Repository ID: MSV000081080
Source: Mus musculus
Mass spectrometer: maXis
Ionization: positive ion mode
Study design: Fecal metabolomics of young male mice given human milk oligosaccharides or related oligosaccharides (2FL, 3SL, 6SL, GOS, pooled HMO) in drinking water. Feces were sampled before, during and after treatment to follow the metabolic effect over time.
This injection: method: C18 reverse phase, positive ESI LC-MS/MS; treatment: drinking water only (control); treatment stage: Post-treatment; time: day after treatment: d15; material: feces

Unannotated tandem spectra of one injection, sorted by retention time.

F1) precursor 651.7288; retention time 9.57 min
peak	Ion m/z	Int.
1	115.0673	516
2	305.1329	867
3	313.1754	619
4	367.1888	842
5	389.2216	694
6	396.2101	642
7	421.2139	580
8	425.7363	880
9	432.2371	516
10	447.2594	996
11	454.2442	810
12	461.2509	659
13	483.2697	597
14	512.2855	842
15	512.7923	572
16	595.3227	775
17	629.3738	999
18	629.7084	745
19	630.0425	710
20	630.3674	519
21	648.7124	545
22	650.1217	607

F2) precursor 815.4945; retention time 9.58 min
peak	Ion m/z	Int.
1	115.0680	17
2	117.0825	19
3	157.0882	11
4	215.1311	14
5	233.1577	18
6	389.2203	25
7	419.2285	10
8	447.2590	37
9	476.2549	11
10	505.2976	13
11	561.3120	11
12	563.3373	12
13	621.3727	14
14	622.3740	11
15	679.4108	11
16	722.1119	13
17	760.7738	13
18	761.1152	15
19	770.7690	15
20	771.4744	16
21	812.9809	10
22	815.4978	999

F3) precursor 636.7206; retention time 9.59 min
peak	Ion m/z	Int.
1	117.0813	712
2	197.0989	525
3	313.1770	529
4	319.1488	670
5	331.1834	696
6	377.1869	715
7	380.2130	517
8	380.7163	677
9	389.2206	999
10	403.7190	578
11	409.2273	622
12	432.7443	539
13	435.2219	573
14	447.2621	917
15	449.2393	619
16	461.7630	611
17	490.2768	765
18	505.2971	538
19	519.2924	495
20	563.3381	579
21	634.0352	736
22	634.3629	529

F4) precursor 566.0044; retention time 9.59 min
peak	Ion m/z	Int.
1	97.0595	29
2	157.1107	59
3	158.9589	42
4	184.8720	34
5	284.7864	31
6	313.1775	32
7	331.1832	60
8	351.6954	42
9	373.2073	26
10	389.2244	41
11	431.2446	56
12	433.2287	30
13	447.2545	39
14	490.2711	31
15	503.2840	33
16	505.2945	42
17	549.3265	28
18	563.3358	28
19	566.0029	999

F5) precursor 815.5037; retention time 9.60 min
peak	Ion m/z	Int.
1	99.0754	9
2	108.0786	12
3	115.0694	10
4	117.0825	24
5	175.1198	9
6	233.1587	22
7	313.1757	11
8	331.1926	8
9	389.2239	15
10	447.2617	25
11	505.3013	20
12	506.2997	9
13	563.3409	18
14	621.3764	13
15	679.4136	22
16	680.4235	11
17	737.4506	9
18	770.7917	10
19	771.4665	8
20	771.7889	8
21	812.5033	9
22	815.5046	999

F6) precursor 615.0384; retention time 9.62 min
peak	Ion m/z	Int.
1	99.0761	14
2	108.0795	23
3	115.0666	16
4	175.1168	19
5	197.1015	14
6	233.1591	15
7	313.1726	25
8	331.1878	17
9	380.7230	14
10	387.2057	14
11	389.2225	31
12	390.2359	14
13	391.2016	18
14	408.2345	13
15	417.2342	15
16	447.2658	14
17	449.2369	17
18	463.2551	15
19	505.3028	24
20	563.3432	19
21	595.3563	14
22	615.0377	999

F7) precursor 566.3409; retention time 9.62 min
peak	Ion m/z	Int.
1	108.0758	35
2	158.9495	44
3	175.1223	47
4	233.0086	33
5	233.0723	48
6	255.1466	35
7	283.2622	34
8	284.2757	48
9	342.1890	48
10	373.2173	46
11	379.2180	33
12	389.2209	108
13	402.7249	81
14	447.2587	51
15	453.0895	33
16	477.2633	33
17	495.8119	35
18	537.3115	33
19	549.3253	64
20	559.7608	41
21	564.7337	47
22	566.3415	999

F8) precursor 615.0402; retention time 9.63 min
peak	Ion m/z	Int.
1	117.0827	32
2	157.1120	11
3	175.1253	22
4	197.0995	13
5	233.1611	13
6	289.1429	14
7	331.1897	16
8	346.2141	11
9	347.1786	15
10	388.2230	16
11	389.2273	16
12	391.2396	12
13	406.2218	12
14	447.2599	41
15	449.2438	21
16	463.2555	14
17	475.7803	15
18	497.3009	11
19	505.3044	18
20	563.3421	21
21	613.0966	13
22	615.0395	999

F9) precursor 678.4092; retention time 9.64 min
peak	Ion m/z	Int.
1	99.0764	14
2	117.0842	18
3	361.1983	15
4	410.2265	24
5	417.2334	17
6	419.2314	21
7	439.2432	14
8	447.2595	16
9	463.2538	23
10	504.2917	16
11	505.3037	16
12	629.7058	20
13	630.0513	17
14	630.3762	15
15	637.3761	19
16	675.3893	32
17	675.6433	47
18	675.7125	17
19	675.8943	28
20	676.1502	37
21	676.3902	17
22	678.4091	999

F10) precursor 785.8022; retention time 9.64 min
peak	Ion m/z	Int.
1	99.0741	13
2	133.0771	21
3	210.0990	15
4	349.1565	13
5	361.1645	16
6	405.2287	15
7	417.2361	17
8	418.7198	13
9	419.2349	14
10	439.2528	14
11	440.2454	15
12	461.7665	13
13	563.3381	15
14	579.3350	16
15	709.4002	18
16	726.4535	14
17	727.4395	19
18	763.7608	13
19	782.4358	18
20	782.7866	23
21	783.4579	23
22	785.8027	999

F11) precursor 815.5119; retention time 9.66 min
peak	Ion m/z	Int.
1	117.0837	9
2	175.1224	7
3	313.1786	8
4	389.2274	15
5	390.2278	6
6	447.2668	15
7	505.3030	16
8	563.3442	19
9	621.3821	11
10	622.3867	7
11	679.4196	11
12	680.4243	6
13	737.4589	7
14	738.4647	7
15	756.1140	9
16	756.4564	13
17	756.7901	7
18	770.7957	13
19	771.1299	19
20	771.4621	12
21	795.4992	9
22	815.5134	999

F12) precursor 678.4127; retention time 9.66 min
peak	Ion m/z	Int.
1	89.0527	12
2	99.0759	12
3	108.0778	12
4	115.0673	10
5	117.0839	36
6	175.1225	11
7	313.1808	13
8	351.2061	12
9	363.1773	12
10	366.2098	10
11	405.2168	12
12	417.2393	12
13	463.2603	13
14	505.3083	14
15	595.3326	11
16	607.3658	12
17	675.3936	16
18	675.6462	13
19	675.8965	24
20	676.1483	11
21	676.3907	11
22	678.4112	999
